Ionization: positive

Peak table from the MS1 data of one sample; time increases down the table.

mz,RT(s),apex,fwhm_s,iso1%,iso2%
306.039,140,1.1e4,2,-,-
622.075,140,8.9e3,2,90,-
447.132,140,8.8e3,2,-,-
442.994,140,8.3e3,2,43,-
284.071,140,8.3e3,1,-,-
160.076,140,8.1e3,2,-,-
373.005,140,7.8e3,3,17,-
341.013,140,5.7e3,2,-,-
498.266,140,5.6e3,2,-,-
91.054,140,5.3e3,2,-,-
586.546,140,5.0e3,2,-,-
302.081,140,4.7e3,3,-,-
261.143,141,1.9e4,2,-,-
796.294,141,1.2e4,2,32,10
622.328,141,1.1e4,2,-,-
498.064,141,6.7e3,2,-,-
443.244,141,5.7e3,2,-,-
622.827,141,4.0e3,3,-,-
639.331,141,3.6e3,3,-,-
590.317,141,1.0e4,3,64,-
416.250,141,1.6e4,2,46,-
796.303,141,8.7e3,3,45,-
258.182,141,8.5e3,2,-,-
414.908,141,4.8e3,3,76,-
590.060,141,3.9e3,2,-,-
366.520,141,3.8e3,2,41,-
368.128,142,5.8e3,2,-,-
401.249,142,4.2e3,2,-,-
367.657,142,5.6e3,2,-,-
324.136,142,5.3e3,2,-,-
531.184,142,3.7e3,2,-,-
405.602,142,6.8e3,2,35,-
378.640,142,6.4e3,2,45,-
236.073,142,5.2e3,7,-,-
475.506,143,1.0e4,3,-,-
577.260,143,9.2e3,2,32,-
633.333,143,6.7e3,3,97,-
475.255,143,1.2e4,2,55,-
379.630,143,1.1e4,3,33,-
475.501,143,1.0e4,2,-,-
441.331,143,8.9e3,2,31,-
221.172,143,8.4e3,3,25,-
633.994,143,4.0e3,3,-,-
658.837,143,3.8e3,6,67,-
281.113,143,8.9e3,2,-,-
682.043,143,5.1e3,2,99,-
114.091,143,5.1e3,3,-,-
358.209,143,4.9e3,2,45,-
682.252,143,4.7e3,2,-,-
401.220,143,3.6e3,2,-,-
509.608,143,7.6e3,2,74,-
534.289,143,6.3e3,2,87,-
400.971,143,4.4e3,2,-,-
304.494,144,9.1e3,2,45,-
873.511,144,8.3e3,2,42,-
692.043,144,5.7e3,2,122,-
257.975,144,5.7e3,1,-,-
448.252,144,1.6e4,2,55,-
459.245,144,1.4e4,2,42,-
456.235,144,1.3e4,2,41,-
321.062,144,7.3e3,2,-,-
521.284,144,7.3e3,2,59,-
276.181,144,7.0e3,2,-,-
590.307,144,5.9e3,3,-,-
590.050,144,4.3e3,2,78,-
342.189,144,3.7e3,2,-,-
433.563,144,3.6e3,2,82,-
561.284,145,5.3e3,2,28,-
412.557,145,4.6e3,4,-,-
139.018,145,9.8e3,120,-,-
442.562,145,9.2e3,2,87,-
132.101,145,6.3e3,2,-,-
390.185,145,5.4e3,2,-,-
443.236,145,4.7e3,3,38,-
244.117,145,4.4e3,2,-,-
329.695,145,3.8e3,2,56,-
147.038,145,3.8e3,4,-,-
442.556,145,1.1e4,2,76,-
442.747,145,4.2e3,2,-,-
572.279,145,3.7e3,3,49,-
718.307,146,9.6e3,2,35,18
378.631,146,9.3e3,2,37,-
362.193,146,7.8e3,2,-,-
326.169,146,5.4e3,2,40,-
505.271,146,3.7e3,3,-,-
533.865,146,1.4e4,2,-,-
667.081,146,1.2e4,2,-,-
534.068,146,9.0e3,2,-,-
666.826,146,8.8e3,1,92,-
321.129,146,6.9e3,2,-,-
300.199,146,5.4e3,2,-,-
126.991,146,4.9e3,56,-,-
475.917,146,4.3e3,2,86,-
667.577,146,4.0e3,2,-,-
155.152,147,8.4e3,2,-,-
686.314,147,4.8e3,2,-,-
155.155,147,9.8e3,3,-,-
368.128,147,3.1e4,2,18,6
324.138,147,2.9e4,2,17,-
255.945,147,1.4e4,29,-,-
316.211,147,9.7e3,2,-,-
236.070,147,4.9e3,10,-,-
307.110,147,4.7e3,2,-,-
129.979,147,4.3e3,105,-,-
272.933,148,7.7e3,20,-,-
449.262,148,3.7e3,2,52,-
319.135,148,2.3e4,2,12,-
341.118,148,1.6e4,2,13,-
470.720,148,5.9e3,2,-,-
458.586,149,6.8e3,1,-,-
491.758,149,5.0e3,2,-,-
430.885,149,3.8e3,2,77,-
469.773,149,3.8e3,2,-,-
461.246,149,3.7e3,2,-,-
424.897,149,1.1e4,2,59,-
333.879,149,9.3e3,2,49,-
301.119,149,6.7e3,4,-,-
500.311,149,4.2e3,2,59,-
636.837,149,3.9e3,2,60,-
415.256,149,3.8e3,2,-,-
314.549,149,3.1e4,2,28,-
296.573,149,1.8e4,2,24,-
384.774,149,1.3e4,2,45,-
333.089,149,6.8e3,2,-,-
315.547,149,6.4e3,2,-,-
494.625,149,6.1e3,2,94,-
628.089,149,5.7e3,1,-,-
306.558,149,4.9e3,2,-,-
414.081,149,4.6e3,2,-,-
287.563,149,4.3e3,2,-,-
612.116,149,4.0e3,2,-,-
333.520,149,3.7e3,2,-,-
174.022,150,1.3e4,2,-,-
520.242,150,6.3e3,3,84,-
591.274,150,4.5e3,2,-,-
760.873,150,3.9e3,2,81,-
268.656,150,1.7e4,2,-,-
222.150,150,4.9e3,2,-,-
257.184,150,4.2e3,2,-,-
438.915,150,9.5e3,2,67,-
423.222,150,3.6e3,2,-,-
269.126,151,2.1e4,2,-,-
188.070,151,7.2e3,2,-,-
88.953,151,2.9e4,1,-,-
198.940,151,1.9e4,1,-,-
188.919,151,1.3e4,2,-,-
318.876,151,1.3e4,3,-,-
231.907,151,1.1e4,26,-,-
120.080,151,1.1e4,1,-,-
558.284,151,7.7e3,2,-,-
259.989,151,7.2e3,2,-,-
229.144,151,4.9e3,3,-,-
167.013,151,1.9e4,119,-,-
255.942,151,1.6e4,6,-,-
585.370,151,1.0e4,2,-,-
118.122,151,6.0e3,13,-,-
257.979,151,6.0e3,3,-,-
293.192,151,3.8e3,2,40,-
765.366,152,7.2e3,2,76,-
534.255,152,7.1e3,2,50,-
523.234,152,7.1e3,2,77,-
392.676,152,6.1e3,2,-,-
392.928,152,5.9e3,1,-,-
616.515,152,4.7e3,2,-,-
616.716,152,4.5e3,2,-,-
616.316,152,4.3e3,3,-,-
195.087,152,2.7e4,2,-,-
295.129,152,1.6e4,2,-,-
130.159,153,2.5e4,2,10,-
533.531,153,5.4e3,2,-,-
533.280,153,5.0e3,2,72,-
396.878,153,5.0e3,3,81,-
365.155,153,1.2e4,2,29,-
272.936,154,7.7e3,5,-,-
147.035,154,3.9e3,14,-,-
653.324,154,2.5e4,2,34,-
346.141,154,1.3e4,2,27,-
231.098,154,6.1e3,1,-,-
547.761,154,4.7e3,3,66,-
236.073,154,4.2e3,2,-,-
372.219,155,5.6e3,3,52,-
532.649,155,4.8e3,2,-,-
547.639,155,4.0e3,2,-,-
313.494,155,4.0e3,2,-,-
450.761,155,1.8e4,2,49,-
472.289,155,1.4e4,3,44,-
526.292,155,1.1e4,2,-,-
526.044,155,1.0e4,2,73,-
358.200,155,1.7e4,2,-,-
246.170,156,2.9e4,2,-,-
385.143,156,2.6e4,2,13,-
583.279,156,4.1e3,2,54,-
341.181,156,5.3e3,2,-,-
627.998,156,4.2e3,2,-,-
218.977,156,4.2e3,3,-,-
661.350,156,3.7e3,3,-,-
660.775,156,1.8e4,2,-,-
660.921,156,1.8e4,2,-,-
770.735,156,1.7e4,2,-,-
661.059,156,1.2e4,2,-,-
